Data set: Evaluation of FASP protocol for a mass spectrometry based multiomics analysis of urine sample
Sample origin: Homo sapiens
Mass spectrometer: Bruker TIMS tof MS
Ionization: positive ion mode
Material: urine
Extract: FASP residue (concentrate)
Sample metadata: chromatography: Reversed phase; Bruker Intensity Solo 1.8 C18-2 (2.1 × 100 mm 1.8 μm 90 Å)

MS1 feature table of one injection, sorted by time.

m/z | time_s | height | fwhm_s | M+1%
253.1422 | 559 | 2.5e3 | 6 | -
513.2975 | 559 | 2.3e3 | 5 | 42
547.3031 | 559 | 2.1e3 | 5 | -
564.2476 | 560 | 5.4e3 | 9 | -
397.2315 | 560 | 4.3e3 | 6 | -
299.1990 | 560 | 3.1e3 | 10 | -
503.2759 | 560 | 2.3e3 | 10 | -
466.3148 | 561 | 3.8e3 | 7 | -
76.0392 | 561 | 2.6e3 | 9 | -
115.0538 | 561 | 2.3e3 | 10 | -
343.1164 | 561 | 2.3e3 | 11 | -
200.1274 | 561 | 4.3e3 | 9 | -
558.1847 | 562 | 2.2e3 | 9 | -
289.2149 | 563 | 7.8e3 | 9 | 25
450.2138 | 563 | 4.0e3 | 6 | 30
543.2888 | 563 | 3.9e3 | 8 | 31
305.2099 | 563 | 3.6e3 | 9 | -
505.2386 | 563 | 1.1e4 | 9 | 26
462.1741 | 563 | 8.6e3 | 9 | -
500.2837 | 563 | 5.7e3 | 8 | 26
506.2940 | 563 | 5.5e3 | 6 | 29
229.1245 | 563 | 5.3e3 | 6 | -
297.1673 | 563 | 3.9e3 | 9 | 21
528.2860 | 563 | 3.6e3 | 7 | 37
735.4433 | 563 | 3.0e3 | 7 | -
225.1087 | 563 | 2.4e3 | 9 | -
398.2519 | 563 | 2.4e3 | 5 | -
384.2727 | 564 | 3.7e3 | 6 | 28
221.1527 | 564 | 2.8e3 | 19 | 20
307.2253 | 564 | 2.8e3 | 8 | -
494.2911 | 564 | 4.0e3 | 7 | -
489.2286 | 564 | 3.7e3 | 8 | 30
486.1714 | 564 | 3.5e3 | 4 | 22
483.2567 | 564 | 3.0e3 | 9 | -
222.0964 | 565 | 2.7e3 | 9 | -
263.1630 | 565 | 2.6e3 | 23 | -
351.2513 | 565 | 2.4e3 | 8 | 33
412.2830 | 565 | 2.4e3 | 12 | 37
430.2933 | 565 | 5.8e3 | 8 | 27
297.1790 | 565 | 4.0e3 | 7 | -
239.1631 | 565 | 4.0e3 | 14 | 19
336.2158 | 565 | 2.7e3 | 6 | -
382.2569 | 565 | 2.7e3 | 6 | -
415.1931 | 565 | 2.4e3 | 7 | -
571.3023 | 566 | 7.2e3 | 6 | 35
616.3666 | 566 | 2.3e3 | 5 | 33
430.2287 | 567 | 7.1e3 | 8 | 19
272.2079 | 567 | 4.0e3 | 9 | -
253.1798 | 567 | 2.8e3 | 11 | -
345.1681 | 568 | 3.2e3 | 10 | -
257.1739 | 568 | 2.8e3 | 7 | -
421.1086 | 568 | 4.2e3 | 9 | 21
223.0956 | 568 | 3.1e3 | 9 | -
463.1776 | 568 | 2.6e3 | 8 | -
343.1348 | 568 | 2.2e3 | 10 | -
518.2937 | 569 | 6.5e3 | 6 | 27
307.1613 | 569 | 3.4e3 | 9 | -
130.0492 | 569 | 2.1e3 | 10 | -
450.2138 | 570 | 4.5e3 | 6 | 24
449.2507 | 570 | 3.0e3 | 9 | -
268.1534 | 570 | 2.7e3 | 8 | -
325.1630 | 570 | 2.1e3 | 9 | -
237.1475 | 571 | 8.1e3 | 9 | 19
181.0849 | 571 | 4.6e3 | 8 | -
457.2025 | 571 | 3.3e3 | 10 | -
339.1211 | 571 | 2.2e3 | 10 | -
334.1269 | 572 | 4.5e3 | 7 | -
399.1996 | 572 | 4.1e3 | 19 | 28
453.1715 | 572 | 3.5e3 | 8 | -
241.1786 | 572 | 3.1e3 | 18 | -
501.2607 | 572 | 2.5e3 | 5 | -
455.1857 | 572 | 2.3e3 | 11 | 23
279.1578 | 572 | 3.5e3 | 9 | 24
454.1805 | 572 | 3.4e3 | 10 | -
477.1720 | 572 | 2.8e3 | 7 | -
507.2202 | 572 | 2.5e3 | 8 | 37
259.1892 | 572 | 2.2e3 | 6 | -
277.1421 | 573 | 8.5e3 | 9 | 20
165.0903 | 573 | 5.7e3 | 9 | 8
259.1317 | 573 | 2.5e3 | 9 | -
201.0536 | 573 | 3.6e3 | 7 | -
356.2418 | 573 | 2.6e3 | 7 | 26
532.3089 | 573 | 2.2e3 | 8 | 36
302.1737 | 574 | 6.3e3 | 9 | -
253.1421 | 574 | 3.7e3 | 14 | -
551.2072 | 574 | 3.5e3 | 8 | -
284.1267 | 574 | 2.2e3 | 9 | 29
303.1765 | 574 | 2.2e3 | 3 | -
318.2086 | 574 | 6.3e3 | 6 | 21
311.1599 | 574 | 5.5e3 | 9 | 21
363.2150 | 574 | 5.1e3 | 8 | 33
197.0798 | 574 | 4.0e3 | 8 | 23
269.1888 | 575 | 4.5e3 | 9 | -
503.2230 | 576 | 6.7e3 | 8 | -
498.2676 | 576 | 4.3e3 | 8 | 35
541.2730 | 576 | 2.1e3 | 8 | -
220.0960 | 576 | 2.1e3 | 9 | -
260.2572 | 577 | 5.0e3 | 5 | -
215.1634 | 577 | 2.3e3 | 9 | -
72.0805 | 577 | 2.6e3 | 5 | -
315.2303 | 578 | 4.3e3 | 12 | -
549.2643 | 578 | 3.8e3 | 10 | 41
335.1838 | 578 | 3.2e3 | 8 | -
466.2497 | 578 | 2.4e3 | 9 | -
529.2595 | 578 | 2.3e3 | 22 | -
333.2407 | 579 | 5.2e3 | 6 | -
544.3093 | 579 | 2.6e3 | 10 | 34
305.2097 | 579 | 4.7e3 | 9 | -
553.2922 | 579 | 4.3e3 | 6 | -
201.1627 | 579 | 3.5e3 | 10 | -
395.2047 | 580 | 3.2e3 | 9 | 26
331.2251 | 580 | 8.2e3 | 5 | -
525.2674 | 580 | 6.1e3 | 5 | 31
555.3072 | 580 | 2.8e3 | 6 | 50
362.2023 | 580 | 2.5e3 | 8 | -
504.2264 | 580 | 2.2e3 | 8 | -
349.2356 | 581 | 1.0e4 | 9 | 21
547.2494 | 581 | 3.1e3 | 6 | -
268.0989 | 581 | 3.0e3 | 10 | -
237.1838 | 581 | 1.0e4 | 10 | -
478.1687 | 581 | 4.3e3 | 9 | 30
466.3144 | 581 | 3.9e3 | 7 | 33
453.2075 | 581 | 2.9e3 | 11 | 32
378.2256 | 581 | 2.4e3 | 8 | -
465.2460 | 582 | 9.2e3 | 9 | -
439.1918 | 582 | 3.5e3 | 14 | -
205.1577 | 582 | 2.1e3 | 12 | -
340.2465 | 583 | 1.0e4 | 10 | 23
413.2152 | 583 | 3.4e3 | 13 | -
401.2148 | 583 | 2.5e3 | 9 | -
361.1992 | 584 | 1.0e4 | 7 | -
547.1424 | 584 | 9.0e3 | 5 | 25
219.1733 | 584 | 4.1e3 | 9 | -
435.1974 | 584 | 2.9e3 | 9 | -
297.2199 | 584 | 2.4e3 | 11 | -
314.1737 | 584 | 2.3e3 | 6 | -
257.1551 | 584 | 2.2e3 | 8 | -
492.2199 | 584 | 6.1e3 | 9 | -
237.1474 | 584 | 5.9e3 | 10 | 24
413.1781 | 584 | 4.7e3 | 6 | 21
403.2282 | 584 | 4.6e3 | 13 | -
371.1105 | 584 | 2.3e3 | 3 | 23
428.3142 | 585 | 2.8e3 | 5 | 33
306.1356 | 585 | 6.3e3 | 5 | 17
180.1010 | 585 | 4.3e3 | 9 | 19
397.1109 | 585 | 3.3e3 | 5 | -
260.1303 | 585 | 3.3e3 | 5 | -
328.1178 | 585 | 2.9e3 | 7 | 19
223.1681 | 586 | 7.5e3 | 15 | -
288.1248 | 586 | 4.3e3 | 4 | 21
557.1243 | 586 | 3.2e3 | 5 | 35
221.0798 | 586 | 2.3e3 | 10 | -
146.0263 | 586 | 2.2e3 | 10 | -
602.2965 | 587 | 1.1e4 | 8 | 34
204.0856 | 587 | 8.9e3 | 9 | -
202.1428 | 587 | 7.7e3 | 8 | -
480.2188 | 587 | 1.0e4 | 12 | -
318.1715 | 587 | 4.7e3 | 8 | -
160.1325 | 587 | 4.0e3 | 8 | -
529.2923 | 587 | 4.0e3 | 7 | 34
448.3038 | 588 | 5.0e3 | 9 | -
346.3046 | 589 | 2.6e3 | 5 | -
156.1375 | 590 | 5.3e3 | 9 | -
114.1270 | 591 | 7.9e3 | 7 | 11
55.0540 | 591 | 3.2e3 | 9 | -
224.1249 | 591 | 5.0e3 | 8 | -
325.2466 | 592 | 2.5e3 | 6 | -
259.1713 | 592 | 6.6e3 | 5 | 22
255.2095 | 592 | 4.7e3 | 11 | 28
276.1982 | 592 | 4.0e3 | 5 | -
358.2932 | 592 | 2.2e3 | 7 | -
534.3247 | 593 | 6.3e3 | 10 | 41
312.0827 | 593 | 5.8e3 | 8 | -
304.1900 | 593 | 4.7e3 | 11 | -
272.0905 | 593 | 3.3e3 | 8 | 21
303.1766 | 593 | 3.2e3 | 9 | -
285.1834 | 593 | 4.2e3 | 8 | 28
481.2220 | 593 | 3.1e3 | 5 | -
329.1553 | 593 | 2.1e3 | 8 | 27
273.2199 | 594 | 2.2e3 | 13 | -
384.2727 | 594 | 3.9e3 | 6 | -
529.2593 | 594 | 3.4e3 | 9 | -
276.1581 | 595 | 6.3e3 | 8 | 22
295.2250 | 595 | 3.1e3 | 8 | 26
219.1734 | 595 | 2.7e3 | 7 | 17
277.2147 | 595 | 2.7e3 | 9 | -
135.1161 | 596 | 2.3e3 | 6 | -
411.1990 | 596 | 7.2e3 | 9 | -
355.1152 | 596 | 3.2e3 | 9 | 30
257.1887 | 596 | 3.1e3 | 8 | -
310.1636 | 596 | 2.3e3 | 9 | -
547.1421 | 596 | 2.3e3 | 9 | 40
215.0692 | 596 | 2.2e3 | 9 | 25
233.0797 | 597 | 9.3e3 | 9 | 17
303.1937 | 597 | 9.2e3 | 8 | -
571.1393 | 597 | 9.0e3 | 10 | 34
185.0586 | 597 | 5.8e3 | 9 | 20
569.1234 | 597 | 4.8e3 | 9 | 35
189.1629 | 597 | 4.7e3 | 9 | 17
371.1105 | 597 | 4.6e3 | 9 | 25
173.0586 | 597 | 4.3e3 | 9 | -
437.2129 | 597 | 4.2e3 | 9 | 24
287.1990 | 597 | 3.6e3 | 9 | -
393.1888 | 597 | 3.6e3 | 9 | 31
115.0536 | 597 | 3.3e3 | 19 | -
335.0897 | 597 | 3.2e3 | 9 | -
283.1714 | 597 | 2.3e3 | 6 | -
203.1783 | 597 | 3.7e3 | 6 | 21
531.3067 | 597 | 2.1e3 | 5 | -
251.1266 | 598 | 3.2e3 | 8 | 23
300.1981 | 598 | 2.4e3 | 5 | -
291.1189 | 598 | 8.7e3 | 8 | 20
504.1844 | 598 | 3.0e3 | 5 | 27
566.1844 | 598 | 2.9e3 | 9 | 46
233.1161 | 599 | 3.6e3 | 8 | -
293.1713 | 599 | 2.4e3 | 8 | -
305.1841 | 600 | 2.7e3 | 9 | -
180.1010 | 600 | 2.7e3 | 8 | -
613.3927 | 600 | 5.6e3 | 5 | 37
289.1889 | 600 | 3.9e3 | 5 | -
596.3761 | 600 | 2.5e3 | 7 | 43
247.1791 | 601 | 6.5e3 | 7 | 24
271.2042 | 601 | 4.5e3 | 9 | 22
301.2146 | 601 | 3.1e3 | 8 | 24
197.1891 | 601 | 2.9e3 | 5 | -
463.2307 | 601 | 2.6e3 | 10 | 29
207.1735 | 601 | 3.8e3 | 5 | -
419.2252 | 601 | 3.3e3 | 5 | 29
217.1576 | 601 | 3.3e3 | 9 | -
437.2361 | 601 | 2.7e3 | 5 | -
225.1839 | 602 | 7.7e3 | 11 | 19
205.1789 | 602 | 6.3e3 | 10 | -
261.2048 | 602 | 5.8e3 | 5 | 22
243.1943 | 602 | 5.4e3 | 6 | 15
251.0749 | 602 | 2.2e3 | 11 | -
363.1997 | 602 | 2.2e3 | 10 | 24
403.1919 | 603 | 1.2e4 | 11 | 24
355.2612 | 603 | 3.4e3 | 8 | -
306.2048 | 603 | 7.2e3 | 10 | -
557.3219 | 604 | 8.8e3 | 5 | 35
476.1896 | 604 | 4.3e3 | 11 | 30
381.2105 | 604 | 2.1e3 | 12 | -
476.2290 | 606 | 7.7e3 | 6 | 30
256.2623 | 606 | 5.5e3 | 5 | 18
93.0542 | 607 | 6.4e3 | 8 | -
505.2019 | 607 | 5.6e3 | 10 | 36
289.1789 | 608 | 4.6e3 | 11 | -
500.2469 | 609 | 3.7e3 | 11 | -
71.0851 | 609 | 2.4e3 | 12 | -
274.1426 | 609 | 3.9e3 | 9 | -
230.6751 | 610 | 8.7e3 | 4 | -
597.3604 | 610 | 5.3e3 | 9 | -
212.2362 | 610 | 4.9e3 | 4 | 15
385.3082 | 610 | 3.2e3 | 10 | -
403.3185 | 610 | 2.6e3 | 9 | 28
367.1346 | 610 | 7.5e3 | 11 | -
299.1953 | 612 | 4.9e3 | 10 | -
367.2181 | 612 | 2.6e3 | 5 | 24
449.2508 | 612 | 2.3e3 | 10 | 28
289.2915 | 612 | 2.1e3 | 10 | -
237.1838 | 612 | 3.3e3 | 13 | -
533.2695 | 612 | 3.1e3 | 10 | -
281.2250 | 612 | 2.3e3 | 10 | 26
362.3251 | 612 | 2.2e3 | 5 | 29
407.2014 | 613 | 5.0e3 | 8 | 26
299.2354 | 613 | 4.6e3 | 9 | 22
177.0385 | 613 | 4.5e3 | 9 | -
511.2875 | 613 | 3.3e3 | 9 | -
317.2458 | 613 | 2.7e3 | 11 | -
453.2069 | 613 | 2.6e3 | 12 | 33
315.1788 | 613 | 2.6e3 | 9 | 27
687.3528 | 613 | 1.1e4 | 8 | -
83.0852 | 613 | 5.0e3 | 9 | -
278.1740 | 613 | 3.0e3 | 8 | -
57.0697 | 613 | 2.9e3 | 12 | -
429.1829 | 613 | 2.4e3 | 7 | 28
334.2935 | 614 | 8.9e3 | 5 | 26
413.2145 | 614 | 2.1e3 | 11 | -
288.2883 | 615 | 1.1e4 | 9 | -
368.2778 | 615 | 5.0e3 | 4 | 21
251.1246 | 615 | 3.1e3 | 21 | -
637.3526 | 615 | 2.5e3 | 9 | 39
439.3394 | 615 | 2.4e3 | 9 | -
579.3499 | 615 | 2.3e3 | 11 | 44
301.1976 | 615 | 2.2e3 | 8 | -
289.2148 | 615 | 5.7e3 | 9 | -
615.3708 | 615 | 4.4e3 | 10 | 50
465.2460 | 615 | 3.9e3 | 9 | -
561.3395 | 615 | 2.3e3 | 9 | -
290.7485 | 616 | 7.0e3 | 4 | -
344.2777 | 616 | 6.2e3 | 5 | 21
293.1348 | 616 | 3.7e3 | 8 | 28
321.1766 | 616 | 3.3e3 | 10 | 27
367.1346 | 616 | 7.5e3 | 11 | 21
242.2468 | 616 | 5.5e3 | 5 | 21
358.2802 | 617 | 2.9e3 | 13 | -
466.1946 | 617 | 2.1e3 | 7 | -
688.3563 | 618 | 3.7e3 | 4 | 30
199.0202 | 618 | 2.4e3 | 10 | -
61.0394 | 619 | 4.9e3 | 11 | -
353.1917 | 619 | 4.8e3 | 19 | -
379.2093 | 619 | 3.8e3 | 9 | 29
577.2227 | 619 | 3.7e3 | 5 | 40
159.0280 | 619 | 2.6e3 | 9 | -
139.1474 | 619 | 2.5e3 | 9 | -
519.2174 | 619 | 8.1e3 | 9 | 36
318.1323 | 619 | 6.1e3 | 9 | 25
321.2043 | 619 | 5.3e3 | 9 | 24
295.1502 | 619 | 4.3e3 | 7 | -
340.1150 | 619 | 3.6e3 | 8 | 27
759.4131 | 619 | 3.5e3 | 6 | 49
303.1938 | 619 | 2.3e3 | 9 | -
165.0901 | 620 | 6.5e3 | 9 | -
490.2049 | 620 | 3.7e3 | 10 | -
373.2718 | 620 | 4.6e3 | 10 | -
514.2625 | 620 | 3.9e3 | 9 | 33
201.0536 | 620 | 2.2e3 | 9 | -
427.2303 | 621 | 4.7e3 | 10 | -
476.1894 | 621 | 3.4e3 | 9 | 28
251.1994 | 621 | 3.1e3 | 11 | -
485.2333 | 621 | 7.1e3 | 5 | 21
409.2198 | 621 | 3.7e3 | 10 | 26
445.2406 | 621 | 3.1e3 | 5 | 28
491.2593 | 621 | 3.1e3 | 10 | 34
275.2356 | 621 | 3.0e3 | 9 | -
355.2615 | 621 | 2.7e3 | 8 | 29
287.2202 | 621 | 2.4e3 | 10 | 21
271.2044 | 622 | 5.6e3 | 10 | 19
253.1937 | 622 | 2.8e3 | 11 | -
269.2102 | 622 | 2.2e3 | 6 | -
453.1709 | 623 | 8.5e3 | 13 | 34
200.2364 | 623 | 4.0e3 | 5 | 13
197.0798 | 623 | 3.6e3 | 9 | -
357.2770 | 624 | 8.9e3 | 16 | -
320.1881 | 624 | 3.5e3 | 5 | -
410.2882 | 624 | 2.8e3 | 8 | -
437.2131 | 624 | 2.2e3 | 11 | -
459.2719 | 625 | 3.6e3 | 10 | 34
494.2364 | 625 | 2.4e3 | 5 | -
478.2856 | 626 | 3.2e3 | 6 | -
395.2024 | 626 | 2.4e3 | 9 | -
301.2509 | 626 | 6.6e3 | 10 | -
573.3356 | 626 | 4.1e3 | 5 | 38
451.2665 | 626 | 4.1e3 | 9 | -
266.1716 | 626 | 3.9e3 | 8 | 21
629.3866 | 626 | 3.6e3 | 5 | 49
496.2519 | 626 | 2.2e3 | 10 | -
626.3507 | 627 | 1.1e4 | 6 | 36
288.2520 | 627 | 7.2e3 | 5 | 16
439.1918 | 627 | 3.2e3 | 18 | -
226.1794 | 627 | 2.6e3 | 8 | 27
391.2090 | 627 | 2.4e3 | 9 | -
433.2562 | 627 | 4.7e3 | 10 | -
81.0697 | 628 | 3.6e3 | 16 | -
260.2572 | 628 | 7.3e3 | 5 | 15
431.2407 | 628 | 2.4e3 | 9 | 36
315.1326 | 629 | 2.4e3 | 8 | 25
353.2285 | 630 | 2.9e3 | 9 | 32
461.2699 | 630 | 2.2e3 | 13 | 31
224.1271 | 630 | 3.2e3 | 9 | -
343.1973 | 630 | 3.1e3 | 8 | -
413.1775 | 630 | 2.9e3 | 7 | 24
307.1136 | 630 | 2.6e3 | 12 | -
355.2075 | 631 | 3.4e3 | 9 | -
495.2934 | 631 | 2.6e3 | 10 | -
477.2823 | 631 | 9.1e3 | 10 | -
258.2781 | 631 | 6.2e3 | 5 | 16
430.2931 | 631 | 2.5e3 | 9 | 42
466.3140 | 631 | 2.4e3 | 8 | -
283.2407 | 632 | 5.1e3 | 10 | 26
476.1891 | 632 | 4.7e3 | 10 | 32
323.1820 | 632 | 3.6e3 | 11 | -
267.1214 | 633 | 8.2e3 | 15 | 21
416.2023 | 633 | 3.8e3 | 9 | 31
369.1503 | 633 | 3.3e3 | 9 | 23
253.1398 | 634 | 8.4e3 | 10 | 15
405.2614 | 634 | 4.7e3 | 9 | 33
376.2104 | 634 | 3.3e3 | 9 | -
466.1946 | 634 | 2.6e3 | 7 | 32
299.1084 | 634 | 2.3e3 | 9 | -
297.1285 | 634 | 2.2e3 | 9 | -
272.2569 | 635 | 1.0e4 | 6 | 24
368.1871 | 635 | 9.3e3 | 6 | -
386.1976 | 635 | 8.2e3 | 7 | 22
485.2333 | 635 | 2.3e3 | 9 | -
368.2773 | 635 | 5.2e3 | 5 | 28
316.2828 | 635 | 3.0e3 | 5 | -
344.1870 | 635 | 2.9e3 | 14 | 28
238.1789 | 637 | 4.4e3 | 10 | 22
436.1923 | 637 | 2.1e3 | 10 | -
414.2098 | 637 | 1.2e4 | 10 | 24
299.1952 | 637 | 4.1e3 | 9 | 19
68.9791 | 638 | 2.3e3 | 5 | -
244.2621 | 638 | 5.2e3 | 6 | 26
194.0082 | 639 | 1.2e4 | 10 | 14
485.2657 | 639 | 3.9e3 | 6 | 33
165.9771 | 639 | 2.6e3 | 10 | -
344.2778 | 639 | 3.4e3 | 5 | 33
441.2071 | 640 | 4.2e3 | 12 | 29
281.1707 | 641 | 7.0e3 | 9 | -
